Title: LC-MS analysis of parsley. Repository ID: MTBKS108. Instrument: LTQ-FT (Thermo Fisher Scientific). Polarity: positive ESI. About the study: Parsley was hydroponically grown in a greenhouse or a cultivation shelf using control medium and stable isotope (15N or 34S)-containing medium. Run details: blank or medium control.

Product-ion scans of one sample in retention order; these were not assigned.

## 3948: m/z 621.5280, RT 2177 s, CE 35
603.4041, 100
313.0684, 92
615.4484, 78
400.0662, 71
563.7292, 61
255.1718, 54
584.6197, 42
371.2065, 42
282.2190, 39

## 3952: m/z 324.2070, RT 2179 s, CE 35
268.1525, 100
269.2677, 49

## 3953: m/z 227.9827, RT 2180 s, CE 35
186.9488, 100
209.1043, 5
191.1697, 4

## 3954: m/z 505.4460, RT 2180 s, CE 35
254.7108, 100
459.9959, 80
476.1495, 56
446.9539, 38
311.1136, 36
314.2854, 28
496.4994, 28
463.4280, 26
451.3247, 24
233.1974, 24
431.2494, 20
487.2086, 20

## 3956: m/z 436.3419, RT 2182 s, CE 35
391.1401, 100
148.9196, 6

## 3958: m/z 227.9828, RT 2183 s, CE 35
186.9074, 100
209.2353, 10

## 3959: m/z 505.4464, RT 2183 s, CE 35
313.1324, 100
487.1705, 85
408.3973, 61
330.1359, 41
495.6738, 34
209.0340, 34
467.3227, 28
429.2397, 27
460.5644, 18

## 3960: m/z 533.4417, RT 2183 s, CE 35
517.6093, 100
515.0803, 82
357.3841, 77
420.0408, 55
473.4374, 55
502.7194, 55
500.3097, 52
505.1885, 52
340.0620, 40
379.9017, 37
433.7983, 33

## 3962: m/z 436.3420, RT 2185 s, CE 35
391.1119, 100
390.4773, 16
148.8937, 4
419.1960, 4

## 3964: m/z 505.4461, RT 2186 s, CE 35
255.0138, 100
313.1867, 40
485.8535, 39
388.3312, 23
463.0953, 22
447.7445, 20
314.9045, 17
446.3470, 17
487.3691, 14
488.1058, 12
460.1105, 11

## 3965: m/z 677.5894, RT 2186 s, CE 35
655.3080, 100
659.0358, 79
672.9053, 46
648.9439, 43
668.1628, 41

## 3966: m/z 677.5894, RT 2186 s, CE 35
661.1774, 100
398.1622, 40
564.8751, 33
313.1050, 27
255.3012, 19
607.9687, 19
657.8144, 16
632.2307, 15
348.7592, 13
427.3442, 11

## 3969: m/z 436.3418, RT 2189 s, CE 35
392.2432, 100
391.2982, 28
419.3692, 18
421.0715, 9
425.3391, 7
429.1421, 4
421.9932, 4

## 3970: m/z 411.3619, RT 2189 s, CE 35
393.4268, 100
394.3532, 17
231.2617, 15
175.0261, 14
163.1501, 12
203.0005, 9
145.0280, 8
369.2588, 7
395.1565, 7
241.2195, 7
273.1981, 7
369.9276, 7
160.9922, 7
243.1206, 7
365.2044, 6
267.1723, 6
149.1422, 6
219.1596, 6
333.7400, 6
177.2267, 5
215.2019, 5

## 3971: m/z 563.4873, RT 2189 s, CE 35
503.7359, 100
540.9582, 100
546.2759, 91
521.9250, 78
447.4779, 73
324.7131, 59
516.8923, 45
527.5184, 45
435.1494, 41

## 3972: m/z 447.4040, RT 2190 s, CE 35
429.3354, 100
313.0798, 85
411.2457, 23
255.1299, 21
431.0459, 19
195.1073, 17
401.0610, 15
388.9767, 14
315.2658, 12
251.8900, 11
330.6885, 9
413.1194, 9
399.1264, 9

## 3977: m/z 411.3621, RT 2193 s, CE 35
393.4159, 100
157.0931, 22
369.8677, 17
383.3842, 11
211.1301, 10
199.1877, 7
285.3541, 7
396.7600, 7
189.1966, 7
270.8603, 6
401.9745, 6
175.0258, 5
309.2194, 5
161.0787, 5
297.3495, 5
355.3611, 5
255.1098, 5
149.0396, 5
239.2121, 5
279.3398, 4
225.1877, 4
130.9417, 4
242.9651, 4

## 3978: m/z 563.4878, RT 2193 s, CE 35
313.1259, 100
254.9952, 74
533.9869, 47
290.8571, 31
329.8583, 24
395.1753, 24
257.1071, 23
535.2623, 23
554.5396, 23
328.9267, 21
518.9556, 21
281.7304, 20
327.3231, 18
433.3868, 18
547.3818, 18
515.4034, 17
527.4293, 17
309.2755, 15
395.7938, 14
503.6927, 13

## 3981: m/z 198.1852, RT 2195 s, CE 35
97.0065, 100
82.9847, 99
107.0116, 60
80.9598, 58
68.9319, 57
121.0051, 54
114.0279, 41
95.0027, 40
92.9480, 39
100.0176, 33
128.0726, 31
110.9809, 29
71.9046, 27
180.0796, 24
156.9452, 20
108.9949, 16
125.1058, 15
78.9258, 15
67.0050, 15
138.9641, 14
163.1895, 12
86.0754, 11
70.9683, 10
181.1210, 9
104.9648, 9
95.9677, 8
84.9535, 8
198.1817, 7
135.0389, 6
170.0248, 6
123.1011, 5

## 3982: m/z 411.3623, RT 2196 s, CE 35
370.0210, 100
383.3878, 90
157.0144, 61
175.1352, 54
392.7931, 50
405.3567, 43
353.1133, 43
145.0023, 38
364.9094, 33
197.0210, 33
275.2382, 29
385.6925, 29
185.1770, 29
201.1692, 26
203.1801, 26
346.8936, 24
173.0940, 22
247.1477, 22
276.8384, 19
159.0159, 19
155.0648, 19
141.0750, 17
356.2557, 17
287.6883, 17
178.7813, 15
335.3629, 15
119.0491, 15

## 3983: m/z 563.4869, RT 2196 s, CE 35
313.3141, 100
535.6415, 56
542.9036, 43
546.0427, 42
309.2867, 39
377.3055, 35
487.2409, 33
252.7607, 28
371.4227, 21

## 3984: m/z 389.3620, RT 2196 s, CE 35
313.2759, 100
255.1448, 71
371.1563, 69
343.3970, 45
347.8180, 44
379.7561, 28
253.8769, 26
141.0619, 24
314.0046, 12
123.1311, 10

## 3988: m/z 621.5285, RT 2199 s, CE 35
578.4882, 100
250.2297, 88
371.2769, 75
576.1807, 65
313.3447, 38
387.0750, 34
447.4222, 31
311.0699, 27

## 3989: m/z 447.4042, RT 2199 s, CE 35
429.3848, 100
313.3542, 49
255.2753, 33
184.1617, 19
327.3004, 17
401.3027, 17
310.7769, 15
370.4521, 14
289.2532, 13
363.0771, 13
400.2749, 12

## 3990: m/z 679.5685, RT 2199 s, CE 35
428.6674, 100
670.0849, 84
459.2477, 79
515.8795, 52
349.9957, 48

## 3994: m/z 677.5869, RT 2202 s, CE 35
666.2554, 100
369.3976, 51
619.3188, 30
291.0028, 25
567.5336, 23

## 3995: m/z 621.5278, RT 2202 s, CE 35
313.0295, 100
255.2573, 63
554.8719, 54
591.9867, 52
603.4582, 43
463.3502, 34
585.0170, 29
335.2960, 28
383.4131, 20

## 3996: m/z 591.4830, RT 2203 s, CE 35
309.3604, 100
572.8518, 49
556.0872, 28
271.1120, 25
563.3889, 21
179.1324, 14
341.3598, 9

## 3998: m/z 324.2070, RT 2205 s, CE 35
268.1219, 100

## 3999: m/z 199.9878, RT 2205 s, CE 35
158.9010, 100
182.0766, 7

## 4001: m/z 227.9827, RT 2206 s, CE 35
186.9205, 100
167.0631, 6
210.1505, 6
209.1759, 5

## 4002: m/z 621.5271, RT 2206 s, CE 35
313.1806, 100
604.4332, 90
581.9529, 75
612.5223, 70
603.8105, 65

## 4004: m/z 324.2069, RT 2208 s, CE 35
268.1280, 100

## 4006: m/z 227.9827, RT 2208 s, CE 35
186.8740, 100
166.9981, 7
210.1608, 6

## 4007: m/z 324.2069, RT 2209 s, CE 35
268.1086, 100
269.1586, 51

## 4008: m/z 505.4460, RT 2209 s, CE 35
313.1448, 100
487.6530, 76
483.4481, 69
371.4298, 49
488.7278, 48
330.7550, 45
393.2290, 42
173.0925, 38
196.9246, 35
477.5798, 28
401.4906, 28
303.0514, 24

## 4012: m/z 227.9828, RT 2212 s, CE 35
186.9468, 100
210.1268, 8
167.1606, 7

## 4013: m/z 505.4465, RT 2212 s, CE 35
313.0247, 100
488.2784, 61
464.3668, 31
291.2986, 15
461.8082, 13
332.8196, 12
447.3393, 10
487.0610, 10

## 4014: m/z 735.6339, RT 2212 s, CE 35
311.1076, 100
590.0613, 55
495.4155, 50
369.0391, 49
429.0532, 34
563.7900, 33

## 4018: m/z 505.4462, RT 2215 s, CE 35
469.3487, 100
229.1886, 43
268.2738, 35
497.0199, 35
460.0887, 33
444.7070, 31
302.1697, 31
486.9031, 25
447.2734, 25
174.8928, 25
477.8402, 23
233.2686, 23
312.9688, 23
472.4343, 21
311.3606, 21
254.9973, 19
464.8390, 19
371.4073, 19
459.3106, 17
391.2443, 14
